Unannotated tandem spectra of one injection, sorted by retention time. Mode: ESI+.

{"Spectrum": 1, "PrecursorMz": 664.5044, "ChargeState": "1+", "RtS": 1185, "peak_list": [[136.0614, 100], [137.0648, 26], [664.5042, 45]]}

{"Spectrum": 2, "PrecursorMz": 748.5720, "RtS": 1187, "peak_list": [[184.0731, 100], [185.0766, 23], [186.0774, 9], [486.3784, 4], [498.3784, 6]]}

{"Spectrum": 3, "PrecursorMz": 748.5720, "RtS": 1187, "peak_list": [[184.0104, 100], [184.9901, 28], [185.9968, 11], [468.3589, 14], [480.3517, 17], [486.3679, 29], [498.3873, 59], [586.5389, 7], [706.6921, 6], [730.6666, 29]]}

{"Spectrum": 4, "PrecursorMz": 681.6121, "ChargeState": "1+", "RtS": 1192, "peak_list": [[338.2532, 100], [339.2611, 11], [356.2378, 6], [366.2692, 7], [380.3460, 5], [397.3193, 23], [622.6139, 5], [645.7786, 4], [662.6982, 5], [663.6878, 22]]}

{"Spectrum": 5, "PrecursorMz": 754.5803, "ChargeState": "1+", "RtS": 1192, "peak_list": [[95.0852, 3], [104.1065, 7], [184.0729, 100], [326.3422, 4], [574.5226, 3], [686.6338, 3], [704.6518, 6], [718.6713, 7], [722.6669, 14], [736.6816, 31]]}

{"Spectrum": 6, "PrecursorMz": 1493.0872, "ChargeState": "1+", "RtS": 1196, "peak_list": [[1317.1682, 97], [1318.1499, 100]]}

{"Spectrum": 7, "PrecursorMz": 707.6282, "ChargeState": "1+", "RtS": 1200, "peak_list": [[166.0133, 7], [366.3310, 100], [367.3160, 19], [377.3312, 8], [378.3190, 8], [384.3077, 6], [395.3521, 5], [406.3669, 7], [425.4229, 19], [689.6949, 9]]}

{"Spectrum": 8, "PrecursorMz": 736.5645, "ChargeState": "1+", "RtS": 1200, "peak_list": [[184.0730, 100], [185.0766, 19], [236.1487, 16], [276.2680, 78], [280.2628, 29], [454.3518, 17], [472.3622, 79], [482.3831, 18], [500.3936, 94], [538.4969, 30]]}

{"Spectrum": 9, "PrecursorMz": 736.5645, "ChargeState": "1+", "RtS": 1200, "peak_list": [[184.0447, 18], [368.4411, 25], [454.4128, 29], [472.4256, 71], [482.4615, 28], [500.4697, 89], [538.5663, 61], [556.5432, 100], [558.5854, 20], [574.6019, 39]]}

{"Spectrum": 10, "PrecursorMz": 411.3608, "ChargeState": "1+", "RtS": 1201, "peak_list": [[156.9778, 6], [163.1106, 8], [177.0641, 7], [253.2146, 6], [271.2656, 5], [273.1505, 4], [275.1888, 23], [327.1772, 4], [393.3345, 60], [411.3560, 100]]}

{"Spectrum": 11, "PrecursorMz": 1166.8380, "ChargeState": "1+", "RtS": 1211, "peak_list": [[592.4046, 5], [625.3892, 9], [643.3903, 56], [657.4376, 7], [661.3942, 100], [675.4089, 9], [983.8022, 2], [1001.7582, 5], [1148.8712, 22]]}

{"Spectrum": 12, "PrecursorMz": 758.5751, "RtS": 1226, "peak_list": [[169.9336, 4], [183.9774, 10], [188.0756, 4], [205.9649, 100], [456.3340, 6], [530.3925, 7], [535.4813, 7], [589.5416, 6], [739.6564, 5], [740.6629, 14]]}

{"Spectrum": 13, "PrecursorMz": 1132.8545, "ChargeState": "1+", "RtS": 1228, "peak_list": [[496.3326, 2], [558.5115, 8], [591.4379, 7], [609.4376, 50], [627.4203, 100], [645.4382, 3], [819.6184, 2], [983.9274, 3], [1001.8073, 7], [1114.8965, 22]]}

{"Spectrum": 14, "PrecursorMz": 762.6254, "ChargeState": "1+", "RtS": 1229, "peak_list": [[184.0185, 10], [480.4183, 33], [482.4365, 32], [498.4444, 72], [499.4791, 8], [500.4319, 100], [501.4283, 12], [720.8402, 9], [743.7076, 5], [744.7328, 11]]}

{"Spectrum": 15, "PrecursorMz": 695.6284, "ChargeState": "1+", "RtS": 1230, "peak_list": [[338.2847, 8], [366.3014, 100], [367.2679, 9], [384.3236, 6], [394.3185, 16], [425.3825, 20], [636.6395, 5], [659.6590, 4], [676.6675, 10], [677.6466, 35]]}

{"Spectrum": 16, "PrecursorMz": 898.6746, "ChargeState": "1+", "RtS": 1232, "peak_list": [[232.0651, 6], [336.1618, 100], [354.1744, 41], [607.3934, 3], [880.7112, 19]]}

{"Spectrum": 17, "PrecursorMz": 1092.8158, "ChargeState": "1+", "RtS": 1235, "peak_list": [[1091.8192, 11], [1092.1995, 1], [1092.2950, 1], [1092.3945, 1], [1092.8156, 100], [1093.2375, 1]]}

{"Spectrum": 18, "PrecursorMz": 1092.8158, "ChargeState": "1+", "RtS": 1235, "peak_list": [[1092.2598, 64], [1092.9668, 100]]}

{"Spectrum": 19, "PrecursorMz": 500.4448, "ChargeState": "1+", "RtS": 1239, "peak_list": [[163.0904, 6], [191.0870, 12], [231.1714, 6], [255.2314, 4], [447.4380, 7], [455.4141, 24], [464.3994, 9], [465.4736, 7], [482.4226, 100], [483.4291, 15]]}

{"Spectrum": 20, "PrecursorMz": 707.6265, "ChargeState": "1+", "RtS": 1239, "peak_list": [[184.0155, 8], [352.3204, 6], [366.3071, 100], [367.2829, 8], [384.2762, 5], [425.3837, 22], [552.5623, 7], [648.6662, 4], [688.7847, 5], [689.7015, 9]]}

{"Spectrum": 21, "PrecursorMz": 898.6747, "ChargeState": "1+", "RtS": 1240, "peak_list": [[232.0736, 6], [336.1255, 100], [354.1375, 48], [607.3950, 12], [720.5828, 2], [880.6949, 19]]}

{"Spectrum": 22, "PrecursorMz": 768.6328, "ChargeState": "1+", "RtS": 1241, "peak_list": [[184.0731, 17], [236.1488, 4], [454.3521, 4], [482.3840, 4], [487.3738, 3], [500.3939, 42], [501.3967, 2], [504.3889, 10], [736.6072, 8], [768.6359, 100]]}

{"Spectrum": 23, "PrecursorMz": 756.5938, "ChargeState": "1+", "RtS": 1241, "peak_list": [[104.1066, 8], [168.0780, 3], [184.0730, 100], [488.3937, 3], [518.4045, 2]]}

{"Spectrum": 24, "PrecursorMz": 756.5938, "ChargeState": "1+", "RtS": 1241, "peak_list": [[184.0082, 86], [474.3868, 12], [488.4570, 18], [504.4724, 12], [518.4644, 19], [601.6338, 16], [615.5982, 20], [724.6721, 17], [737.7565, 14], [738.6991, 100]]}

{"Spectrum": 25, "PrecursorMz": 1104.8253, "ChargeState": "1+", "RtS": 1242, "peak_list": [[101.0593, 1], [129.0545, 1], [1104.8270, 100]]}

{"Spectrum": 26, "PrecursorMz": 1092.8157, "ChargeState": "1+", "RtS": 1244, "peak_list": [[1092.1780, 24], [1092.9374, 100]]}

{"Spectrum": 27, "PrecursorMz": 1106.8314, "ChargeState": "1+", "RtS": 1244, "peak_list": [[1105.8341, 16], [1106.1262, 1], [1106.2345, 1], [1106.3429, 1], [1106.4524, 1], [1106.8317, 100], [1107.2365, 1]]}

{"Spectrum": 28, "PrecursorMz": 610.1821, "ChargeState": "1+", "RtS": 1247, "peak_list": [[147.0654, 7], [149.0446, 10], [221.0841, 33], [266.9987, 18], [281.0505, 23], [285.0090, 14], [299.0612, 9], [355.0693, 100], [400.9840, 16], [415.0359, 10]]}

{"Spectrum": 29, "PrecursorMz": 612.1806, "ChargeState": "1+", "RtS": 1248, "peak_list": [[149.0446, 14], [221.0840, 38], [223.0806, 17], [266.9986, 17], [281.0505, 20], [283.0478, 17], [355.0694, 63], [356.0701, 38], [357.0673, 100], [402.9820, 19]]}

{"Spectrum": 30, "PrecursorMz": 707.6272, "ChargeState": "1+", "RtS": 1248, "peak_list": [[184.0342, 5], [338.3109, 5], [366.3475, 100], [367.3392, 17], [384.3380, 4], [425.4305, 21], [426.4459, 4], [552.6117, 4], [566.7130, 5], [689.7335, 8]]}

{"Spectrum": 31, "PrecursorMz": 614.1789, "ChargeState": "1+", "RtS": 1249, "peak_list": [[221.0840, 26], [223.0804, 30], [268.9955, 17], [283.0474, 27], [355.0692, 22], [356.0698, 28], [357.0670, 100], [358.0669, 49], [359.0648, 63], [404.9780, 14]]}

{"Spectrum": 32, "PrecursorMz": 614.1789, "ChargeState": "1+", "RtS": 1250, "peak_list": [[283.1208, 5], [355.0516, 19], [356.1101, 24], [357.0759, 100], [358.0522, 52], [359.0572, 67], [373.0936, 5], [375.1095, 4], [581.1576, 12], [597.0162, 9]]}

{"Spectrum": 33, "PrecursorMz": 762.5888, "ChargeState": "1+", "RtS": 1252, "peak_list": [[183.9813, 100], [184.9611, 20], [186.0411, 7], [480.4019, 4], [482.3658, 3], [498.3876, 8], [500.4157, 7], [744.6927, 5]]}

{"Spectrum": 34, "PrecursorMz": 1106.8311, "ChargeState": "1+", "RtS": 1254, "peak_list": [[1105.9574, 20], [1106.8669, 100]]}

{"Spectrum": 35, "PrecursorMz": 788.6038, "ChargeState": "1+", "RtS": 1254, "peak_list": [[184.0121, 100], [185.0252, 27], [186.0116, 8], [770.8871, 9]]}

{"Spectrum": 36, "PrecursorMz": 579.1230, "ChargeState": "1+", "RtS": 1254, "peak_list": [[221.1050, 22], [223.0569, 16], [281.0824, 27], [282.9751, 17], [357.1271, 43], [415.1207, 17], [417.0302, 33], [491.0665, 34], [560.6416, 100], [561.5364, 61]]}

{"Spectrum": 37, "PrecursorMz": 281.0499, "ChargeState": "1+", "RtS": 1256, "peak_list": [[169.1693, 31], [195.1924, 21], [211.1363, 18], [221.1130, 14], [223.2809, 24], [225.1007, 16], [246.2710, 21], [263.2322, 100], [264.1089, 42], [266.9897, 28]]}

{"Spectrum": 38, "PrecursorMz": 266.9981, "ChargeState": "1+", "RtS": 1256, "peak_list": [[95.1339, 19], [171.1955, 12], [190.9541, 9], [193.2139, 7], [209.0513, 23], [210.1228, 10], [225.0734, 20], [231.2754, 32], [248.2210, 11], [249.2353, 100]]}

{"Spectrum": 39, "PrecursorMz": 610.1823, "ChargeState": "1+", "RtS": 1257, "peak_list": [[147.0654, 8], [149.0446, 10], [221.0840, 32], [266.9986, 17], [281.0504, 23], [285.0089, 14], [299.0610, 9], [355.0692, 100], [400.9839, 15], [415.0356, 9]]}

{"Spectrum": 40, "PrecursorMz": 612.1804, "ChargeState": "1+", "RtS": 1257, "peak_list": [[149.0445, 16], [221.0839, 37], [223.0802, 14], [266.9984, 15], [281.0503, 22], [283.0475, 17], [355.0692, 64], [356.0699, 39], [357.0670, 100], [402.9812, 21]]}

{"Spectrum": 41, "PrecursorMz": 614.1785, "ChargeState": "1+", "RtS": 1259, "peak_list": [[221.0838, 26], [223.0806, 30], [268.9955, 18], [283.0475, 24], [355.0696, 23], [356.0696, 27], [357.0670, 100], [358.0669, 45], [359.0648, 66], [404.9778, 15]]}

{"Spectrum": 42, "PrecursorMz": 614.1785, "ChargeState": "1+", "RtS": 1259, "peak_list": [[283.0662, 6], [355.0677, 21], [356.0585, 30], [357.0635, 100], [358.0575, 44], [359.0248, 72], [373.1633, 5], [375.1580, 5], [581.0822, 12], [596.9683, 8]]}

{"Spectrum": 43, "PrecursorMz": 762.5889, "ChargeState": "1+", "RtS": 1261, "peak_list": [[184.0304, 100], [185.0066, 24], [185.9854, 9], [498.4257, 4], [500.4533, 4], [502.5289, 6], [744.6955, 7]]}

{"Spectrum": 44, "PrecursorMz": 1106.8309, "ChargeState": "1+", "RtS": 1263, "peak_list": [[1106.1316, 21], [1106.9629, 100]]}

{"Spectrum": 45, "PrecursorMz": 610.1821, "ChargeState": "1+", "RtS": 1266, "peak_list": [[147.0654, 8], [149.0447, 10], [221.0840, 32], [266.9987, 18], [281.0505, 23], [285.0090, 14], [299.0612, 9], [355.0693, 100], [400.9841, 15], [415.0359, 9]]}

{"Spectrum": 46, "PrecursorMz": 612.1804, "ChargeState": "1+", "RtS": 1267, "peak_list": [[149.0444, 15], [221.0839, 40], [223.0802, 17], [266.9987, 15], [281.0504, 20], [283.0473, 17], [355.0691, 64], [356.0699, 36], [357.0667, 100], [402.9817, 22]]}

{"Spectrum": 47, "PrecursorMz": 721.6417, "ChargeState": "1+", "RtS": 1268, "peak_list": [[116.0703, 5], [184.0731, 13], [185.0768, 2], [352.2844, 3], [380.3156, 29], [381.3186, 5], [398.3257, 2], [439.3889, 7], [440.3923, 1], [721.6438, 100]]}

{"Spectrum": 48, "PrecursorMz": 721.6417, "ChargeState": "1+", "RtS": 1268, "peak_list": [[184.0691, 30], [352.3418, 9], [366.3661, 5], [380.3661, 100], [381.3770, 9], [398.3932, 7], [439.4645, 23], [566.6176, 3], [662.6848, 5], [703.7379, 6]]}

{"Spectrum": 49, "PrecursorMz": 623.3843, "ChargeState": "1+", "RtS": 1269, "peak_list": [[399.1343, 5], [455.1971, 34], [511.2595, 100], [567.3222, 20], [588.5529, 3]]}

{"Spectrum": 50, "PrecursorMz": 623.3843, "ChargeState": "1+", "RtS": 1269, "peak_list": [[511.3235, 11], [567.3452, 100], [605.6667, 6], [606.6439, 16]]}

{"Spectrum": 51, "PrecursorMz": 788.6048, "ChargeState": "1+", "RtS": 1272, "peak_list": [[183.9765, 100], [185.0524, 25], [185.9856, 10], [523.4740, 2], [564.3525, 7], [663.6814, 4], [770.6742, 7]]}

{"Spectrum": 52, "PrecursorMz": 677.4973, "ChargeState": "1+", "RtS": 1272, "peak_list": [[150.9945, 100], [536.6639, 2], [658.6655, 9], [659.6235, 12]]}

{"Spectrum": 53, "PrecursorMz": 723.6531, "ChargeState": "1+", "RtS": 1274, "peak_list": [[381.4510, 100], [382.4337, 9], [393.4631, 4], [398.4351, 6], [399.4610, 6], [411.4915, 5], [663.7845, 7]]}

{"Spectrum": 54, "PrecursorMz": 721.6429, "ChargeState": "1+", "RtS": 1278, "peak_list": [[366.3296, 3], [378.3562, 2], [380.3275, 100], [381.3286, 20], [398.3155, 6], [439.4077, 22], [440.4520, 5], [662.5914, 4]]}

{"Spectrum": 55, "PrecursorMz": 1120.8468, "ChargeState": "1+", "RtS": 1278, "peak_list": [[143.0700, 1], [1120.8457, 100]]}

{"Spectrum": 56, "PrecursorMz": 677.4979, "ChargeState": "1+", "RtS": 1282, "peak_list": [[150.9774, 100], [350.3612, 2], [379.4046, 7], [397.3096, 4], [421.3160, 2], [536.5541, 2], [641.7758, 3], [658.6193, 20], [659.5831, 43], [660.6392, 3]]}

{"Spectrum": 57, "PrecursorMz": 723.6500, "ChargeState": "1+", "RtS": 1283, "peak_list": [[116.0703, 10], [265.2520, 2], [380.3156, 29], [381.3186, 36], [382.3215, 7], [399.3295, 2], [439.3888, 6], [440.3924, 10], [441.3948, 2], [723.6505, 100]]}

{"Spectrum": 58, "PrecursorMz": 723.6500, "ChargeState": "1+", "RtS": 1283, "peak_list": [[380.4387, 31], [381.4142, 36], [382.4012, 5], [398.3889, 2], [399.4196, 3], [439.5224, 6], [440.5199, 10], [663.7556, 3], [705.8220, 2], [723.6430, 100]]}

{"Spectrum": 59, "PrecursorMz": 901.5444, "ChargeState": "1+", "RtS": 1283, "peak_list": [[605.2635, 68], [605.9677, 3], [623.2656, 36], [873.6252, 20], [882.9548, 14], [883.5980, 100], [884.6016, 6]]}

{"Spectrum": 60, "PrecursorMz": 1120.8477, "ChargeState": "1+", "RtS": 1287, "peak_list": [[1120.0278, 30], [1120.8988, 100]]}

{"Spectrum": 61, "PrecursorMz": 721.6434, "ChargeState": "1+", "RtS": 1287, "peak_list": [[184.0646, 5], [366.3888, 5], [378.3487, 5], [380.3188, 100], [381.2959, 15], [398.3641, 6], [439.4068, 20], [566.6718, 7], [662.6831, 4], [703.6682, 4]]}

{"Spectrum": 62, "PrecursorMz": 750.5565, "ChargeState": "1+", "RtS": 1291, "peak_list": [[184.0732, 94], [185.0779, 22], [294.7871, 15], [470.3876, 21], [486.3770, 42], [495.2256, 36], [498.3780, 97], [500.3937, 46], [551.3240, 100], [607.3908, 36]]}

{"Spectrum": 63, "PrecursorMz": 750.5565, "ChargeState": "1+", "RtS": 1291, "peak_list": [[184.0968, 5], [470.4625, 5], [486.5047, 11], [488.4708, 6], [498.5007, 29], [500.5208, 9], [607.5808, 8], [609.6449, 5], [663.5434, 100], [732.7721, 26]]}

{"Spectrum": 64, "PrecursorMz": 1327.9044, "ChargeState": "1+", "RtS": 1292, "peak_list": [[495.2659, 32], [496.3137, 29], [551.4073, 17], [552.5081, 28], [607.3876, 18], [608.3958, 34], [609.4457, 13], [663.5733, 59], [664.5353, 100], [665.5397, 44]]}

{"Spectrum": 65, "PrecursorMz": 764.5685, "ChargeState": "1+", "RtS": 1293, "peak_list": [[102.1273, 17], [184.0730, 100], [185.0766, 25], [186.0773, 10]]}

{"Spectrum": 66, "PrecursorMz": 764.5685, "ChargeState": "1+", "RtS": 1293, "peak_list": [[184.0194, 100], [184.9763, 24], [185.9421, 11], [422.3828, 3], [482.5007, 6], [500.4832, 13], [511.5572, 5], [609.6561, 7], [663.5774, 2], [746.7845, 21]]}

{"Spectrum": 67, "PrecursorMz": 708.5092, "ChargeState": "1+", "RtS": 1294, "peak_list": [[439.2043, 2], [495.2648, 56], [551.3278, 100], [607.3903, 71], [663.4521, 18]]}

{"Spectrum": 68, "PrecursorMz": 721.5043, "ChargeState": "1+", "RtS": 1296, "peak_list": [[116.0704, 18], [184.0732, 69], [380.3153, 100], [439.1682, 16], [439.3905, 14], [495.2335, 19], [496.2377, 15], [497.2403, 14], [566.5076, 13], [607.3759, 19]]}

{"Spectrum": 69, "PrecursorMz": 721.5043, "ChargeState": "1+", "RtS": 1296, "peak_list": [[184.0511, 20], [366.3644, 15], [380.3286, 100], [398.3267, 13], [439.4807, 31], [565.6359, 42], [566.5562, 70], [579.9110, 12], [580.6410, 11], [703.6635, 23]]}

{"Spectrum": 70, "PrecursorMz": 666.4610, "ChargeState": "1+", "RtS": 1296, "peak_list": [[441.2084, 13], [442.2102, 8], [496.2681, 32], [497.2714, 100], [498.2738, 100], [552.3270, 13], [553.3341, 55], [554.3369, 93], [610.3994, 30], [648.5901, 12]]}

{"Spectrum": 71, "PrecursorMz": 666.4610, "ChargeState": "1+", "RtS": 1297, "peak_list": [[553.4300, 7], [554.4141, 13], [608.6311, 4], [609.5124, 31], [610.4189, 100], [611.0446, 4], [648.6468, 16]]}

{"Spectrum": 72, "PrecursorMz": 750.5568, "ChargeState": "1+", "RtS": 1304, "peak_list": [[109.8855, 31], [184.0733, 92], [185.0782, 35], [236.1543, 32], [354.3247, 33], [421.2276, 38], [495.2438, 100], [498.3814, 47], [552.3080, 65], [712.9272, 34]]}

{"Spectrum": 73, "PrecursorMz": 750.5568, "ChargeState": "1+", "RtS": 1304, "peak_list": [[498.4032, 16], [500.4832, 20], [609.5909, 11], [625.6708, 18], [663.4355, 65], [692.6922, 16], [714.7407, 14], [731.6820, 14], [732.7191, 100], [733.7103, 11]]}

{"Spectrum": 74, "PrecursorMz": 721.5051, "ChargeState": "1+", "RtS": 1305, "peak_list": [[184.0349, 22], [366.3618, 11], [380.2926, 72], [439.3487, 21], [565.5872, 31], [566.5356, 100], [580.6686, 30], [653.3215, 12], [702.6992, 18], [703.6005, 62]]}

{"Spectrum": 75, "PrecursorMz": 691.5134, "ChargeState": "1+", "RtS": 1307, "peak_list": [[150.0288, 12], [151.0166, 100], [164.0611, 3], [523.5670, 17], [541.4929, 2], [550.5834, 31], [655.7101, 2], [672.6851, 10], [673.6604, 19]]}

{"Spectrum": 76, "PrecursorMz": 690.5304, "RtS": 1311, "peak_list": [[164.0312, 100], [549.5197, 6], [672.7322, 5]]}

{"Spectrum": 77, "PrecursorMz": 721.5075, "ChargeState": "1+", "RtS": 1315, "peak_list": [[184.0180, 3], [380.2604, 15], [439.3741, 6], [579.6260, 23], [580.5588, 100], [581.2410, 5], [702.6368, 6], [703.6114, 10]]}

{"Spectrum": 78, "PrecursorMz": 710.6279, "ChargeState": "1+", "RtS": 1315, "peak_list": [[366.3518, 3], [440.4496, 2], [486.5298, 15], [488.4966, 100], [489.4641, 7], [674.7254, 2], [691.7814, 3], [692.7538, 23]]}

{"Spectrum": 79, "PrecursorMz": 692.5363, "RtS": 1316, "peak_list": [[164.0927, 14], [165.0968, 4], [692.5359, 100]]}

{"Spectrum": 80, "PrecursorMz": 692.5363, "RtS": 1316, "peak_list": [[164.0447, 100], [165.0156, 33], [674.6701, 5]]}

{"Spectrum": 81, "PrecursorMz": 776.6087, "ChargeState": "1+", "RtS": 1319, "peak_list": [[183.9729, 100], [185.0056, 17], [186.0748, 4], [757.8371, 5], [758.7617, 19]]}

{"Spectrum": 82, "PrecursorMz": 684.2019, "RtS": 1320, "peak_list": [[149.0448, 13], [221.0842, 41], [225.0428, 13], [281.0506, 17], [341.0175, 100], [355.0696, 71], [359.0280, 42], [400.9843, 13], [429.0882, 64], [665.5901, 15]]}

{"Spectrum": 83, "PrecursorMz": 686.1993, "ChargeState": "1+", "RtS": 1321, "peak_list": [[149.0446, 28], [221.0840, 56], [341.0172, 90], [342.0175, 51], [343.0149, 100], [355.0693, 47], [357.0670, 54], [359.0274, 38], [361.0255, 40], [431.0863, 41]]}

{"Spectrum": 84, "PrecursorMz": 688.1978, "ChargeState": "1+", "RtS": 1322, "peak_list": [[221.0838, 29], [223.0802, 27], [341.0168, 35], [342.0174, 35], [343.0146, 100], [344.0147, 39], [345.0124, 40], [357.0668, 51], [361.0257, 39], [431.0856, 29]]}

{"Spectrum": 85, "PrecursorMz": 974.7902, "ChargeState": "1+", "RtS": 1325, "peak_list": [[111.0438, 1], [115.0751, 1], [143.0702, 4], [974.7886, 100]]}

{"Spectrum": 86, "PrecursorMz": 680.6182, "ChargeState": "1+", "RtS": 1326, "peak_list": [[243.2102, 11], [260.2365, 37], [261.2208, 40], [278.2470, 59], [296.2577, 31], [384.3832, 13], [626.5877, 12], [644.5956, 16], [662.6063, 100], [680.6108, 50]]}

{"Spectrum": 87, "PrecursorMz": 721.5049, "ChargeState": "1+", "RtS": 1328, "peak_list": [[380.2664, 49], [439.3964, 17], [579.5660, 24], [580.5530, 100], [619.4789, 7], [653.2986, 8], [661.6690, 6], [685.6709, 9], [702.7153, 51], [703.7144, 67]]}

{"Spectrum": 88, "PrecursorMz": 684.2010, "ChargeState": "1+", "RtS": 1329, "peak_list": [[147.0653, 14], [149.0446, 15], [207.0320, 14], [221.0840, 39], [225.0426, 15], [281.0504, 18], [341.0172, 100], [355.0693, 56], [359.0276, 40], [429.0878, 33]]}

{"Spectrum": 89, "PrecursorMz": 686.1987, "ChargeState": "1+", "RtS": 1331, "peak_list": [[149.0447, 26], [221.0840, 56], [341.0172, 87], [342.0175, 51], [343.0149, 100], [355.0693, 49], [357.0669, 59], [359.0279, 38], [361.0252, 37], [431.0863, 40]]}

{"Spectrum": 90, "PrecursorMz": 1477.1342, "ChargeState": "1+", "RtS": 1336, "peak_list": [[1005.9370, 17], [1024.0375, 29], [1037.8933, 24], [1056.0636, 69], [1070.0610, 27], [1087.4960, 13], [1088.1453, 100], [1120.0741, 29], [1301.1488, 65], [1302.1404, 58]]}

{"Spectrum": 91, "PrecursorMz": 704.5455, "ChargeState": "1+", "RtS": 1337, "peak_list": [[164.0227, 100], [541.4357, 2], [563.5745, 24], [685.8260, 3], [686.6533, 6]]}

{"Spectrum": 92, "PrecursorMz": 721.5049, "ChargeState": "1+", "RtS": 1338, "peak_list": [[380.2629, 28], [409.3240, 15], [579.6008, 13], [580.5982, 57], [653.4547, 8], [663.5846, 7], [685.6763, 11], [702.6573, 55], [703.6365, 100], [704.6669, 11]]}

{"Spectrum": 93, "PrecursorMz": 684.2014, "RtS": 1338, "peak_list": [[149.0447, 13], [207.0321, 12], [221.0841, 42], [225.0427, 14], [281.0507, 19], [341.0174, 100], [355.0695, 79], [359.0278, 42], [400.9841, 13], [429.0879, 87]]}

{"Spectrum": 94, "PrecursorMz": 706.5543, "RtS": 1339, "peak_list": [[164.0666, 100], [165.0473, 31], [687.7120, 3], [688.7289, 5]]}

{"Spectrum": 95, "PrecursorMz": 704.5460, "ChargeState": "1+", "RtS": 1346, "peak_list": [[164.0189, 100], [165.0340, 5], [563.5826, 25], [685.7258, 2], [686.6363, 8]]}

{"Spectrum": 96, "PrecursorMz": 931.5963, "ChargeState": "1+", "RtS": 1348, "peak_list": [[579.2658, 2], [593.2761, 51], [621.2722, 20], [652.2874, 39], [653.2957, 100], [654.3103, 2], [857.5555, 4], [931.5928, 27]]}

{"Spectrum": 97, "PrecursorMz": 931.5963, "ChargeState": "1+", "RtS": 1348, "peak_list": [[593.3643, 25], [594.3281, 3], [621.3690, 3], [652.5623, 13], [653.3698, 100], [654.3503, 9], [857.6471, 12], [871.6567, 5], [899.5980, 13]]}

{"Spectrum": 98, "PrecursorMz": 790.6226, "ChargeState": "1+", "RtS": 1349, "peak_list": [[184.0187, 100], [185.0102, 19], [185.9798, 7], [524.3909, 2], [754.8097, 4], [772.7480, 67], [773.7078, 2]]}

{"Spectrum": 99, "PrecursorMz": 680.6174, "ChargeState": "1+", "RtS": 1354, "peak_list": [[260.2367, 30], [261.2209, 28], [262.2523, 39], [278.2471, 44], [280.2628, 39], [296.2580, 25], [298.2734, 24], [644.5962, 28], [662.6066, 100], [680.6101, 53]]}

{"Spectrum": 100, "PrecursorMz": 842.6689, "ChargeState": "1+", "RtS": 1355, "peak_list": [[184.0731, 100], [185.0772, 15], [552.4587, 7], [681.2010, 7], [698.6472, 6], [798.6656, 11], [824.6419, 8], [824.7816, 9], [837.8306, 8], [842.6756, 60]]}

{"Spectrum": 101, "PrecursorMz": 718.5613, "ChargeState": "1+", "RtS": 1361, "peak_list": [[164.0075, 55], [555.5852, 3], [577.5493, 100], [578.2201, 3], [699.6312, 4], [700.6569, 8]]}

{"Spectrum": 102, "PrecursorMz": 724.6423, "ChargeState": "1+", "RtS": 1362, "peak_list": [[380.3036, 5], [486.4890, 6], [488.4657, 100], [489.4430, 15], [706.7155, 7]]}

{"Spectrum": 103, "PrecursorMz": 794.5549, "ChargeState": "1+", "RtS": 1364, "peak_list": [[164.0489, 100], [368.2025, 8], [378.3969, 8], [516.5342, 6], [527.3934, 5], [528.5003, 8], [631.5400, 6], [692.6192, 7], [758.7519, 5], [776.7180, 77]]}

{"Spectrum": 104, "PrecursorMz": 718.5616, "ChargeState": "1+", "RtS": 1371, "peak_list": [[164.0314, 22], [461.4746, 3], [577.5865, 100], [658.5336, 4], [682.6677, 2], [699.6860, 11], [700.6488, 21], [701.5775, 3]]}

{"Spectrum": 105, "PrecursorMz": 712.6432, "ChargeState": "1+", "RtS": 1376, "peak_list": [[460.4800, 7], [474.4959, 5], [488.4680, 100], [489.4551, 14], [694.7206, 4]]}

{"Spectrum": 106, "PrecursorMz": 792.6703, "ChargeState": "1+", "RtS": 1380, "peak_list": [[236.0505, 2], [482.4143, 25], [500.4432, 54], [510.4359, 24], [528.4423, 100], [529.5311, 5], [774.7303, 6]]}

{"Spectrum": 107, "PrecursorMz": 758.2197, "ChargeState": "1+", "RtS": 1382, "peak_list": [[147.0654, 27], [149.0446, 34], [221.0841, 44], [225.0426, 16], [281.0505, 100], [299.0612, 40], [341.0172, 71], [355.0694, 38], [359.0277, 27], [415.0359, 47]]}

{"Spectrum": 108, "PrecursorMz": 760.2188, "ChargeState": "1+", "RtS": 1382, "peak_list": [[147.0654, 38], [149.0446, 51], [221.0841, 54], [281.0505, 100], [282.0509, 38], [283.0478, 45], [299.0612, 41], [341.0174, 57], [343.0151, 47], [417.0343, 40]]}

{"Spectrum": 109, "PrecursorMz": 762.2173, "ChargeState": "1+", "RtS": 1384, "peak_list": [[147.0652, 13], [149.0446, 22], [184.0729, 100], [221.0838, 16], [281.0503, 27], [282.0503, 15], [283.0473, 30], [343.0145, 25], [357.0668, 13], [417.0335, 17]]}

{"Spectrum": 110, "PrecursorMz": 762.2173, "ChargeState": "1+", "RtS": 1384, "peak_list": [[183.9789, 65], [280.9898, 61], [281.9668, 45], [283.0615, 87], [284.0786, 30], [431.0607, 62], [433.0458, 34], [505.1231, 85], [506.1561, 61], [507.1003, 100]]}

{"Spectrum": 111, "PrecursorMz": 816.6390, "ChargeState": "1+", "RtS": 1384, "peak_list": [[184.0032, 100], [184.9912, 22], [186.0963, 7], [397.3901, 5], [398.3247, 5], [415.3366, 6], [416.3857, 8], [538.3025, 5], [539.3051, 20], [798.8705, 27]]}

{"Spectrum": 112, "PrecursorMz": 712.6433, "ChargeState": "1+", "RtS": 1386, "peak_list": [[474.4864, 2], [488.4687, 100], [489.4478, 22], [693.7114, 7], [694.6812, 17], [695.5081, 2]]}

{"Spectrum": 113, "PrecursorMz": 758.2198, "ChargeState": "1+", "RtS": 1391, "peak_list": [[147.0653, 25], [149.0445, 35], [221.0839, 43], [281.0504, 100], [299.0610, 36], [341.0171, 66], [355.0692, 37], [359.0276, 28], [415.0357, 44], [429.0877, 14]]}

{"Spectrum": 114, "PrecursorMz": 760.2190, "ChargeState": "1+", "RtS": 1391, "peak_list": [[147.0652, 39], [149.0445, 55], [221.0838, 51], [281.0501, 100], [282.0509, 37], [283.0474, 50], [299.0612, 35], [341.0165, 50], [343.0144, 50], [417.0341, 39]]}

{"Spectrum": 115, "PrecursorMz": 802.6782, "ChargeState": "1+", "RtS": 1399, "peak_list": [[183.9983, 100], [524.4985, 2], [640.7179, 49], [715.7669, 2], [766.7064, 3], [784.7620, 27], [785.7101, 4]]}

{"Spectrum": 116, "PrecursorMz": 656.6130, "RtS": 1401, "peak_list": [[262.2522, 6], [263.2551, 8], [280.2628, 9], [281.2661, 12], [282.2793, 10], [299.2766, 6], [300.2894, 9], [620.5919, 26], [638.6001, 100], [656.6057, 15]]}

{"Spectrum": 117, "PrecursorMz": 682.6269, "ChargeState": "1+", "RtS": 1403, "peak_list": [[262.2524, 12], [263.2547, 8], [278.2471, 12], [280.2627, 14], [281.2663, 9], [296.2578, 11], [298.2734, 9], [646.6097, 33], [664.6168, 100], [682.6245, 20]]}

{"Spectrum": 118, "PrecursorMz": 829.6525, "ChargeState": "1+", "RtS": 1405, "peak_list": [[184.0731, 100], [185.0766, 12], [411.3613, 8], [429.3723, 11], [517.2585, 7], [534.2625, 9], [535.2698, 24], [550.2572, 7], [551.2651, 28], [811.5485, 3]]}

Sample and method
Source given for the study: soil microbial community
Mass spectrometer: LTQ Orbitrap Velos Pro
Treatment: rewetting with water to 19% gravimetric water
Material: arid grassland soil
Method: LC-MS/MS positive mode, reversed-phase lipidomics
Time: 30 min after wet-up
Study: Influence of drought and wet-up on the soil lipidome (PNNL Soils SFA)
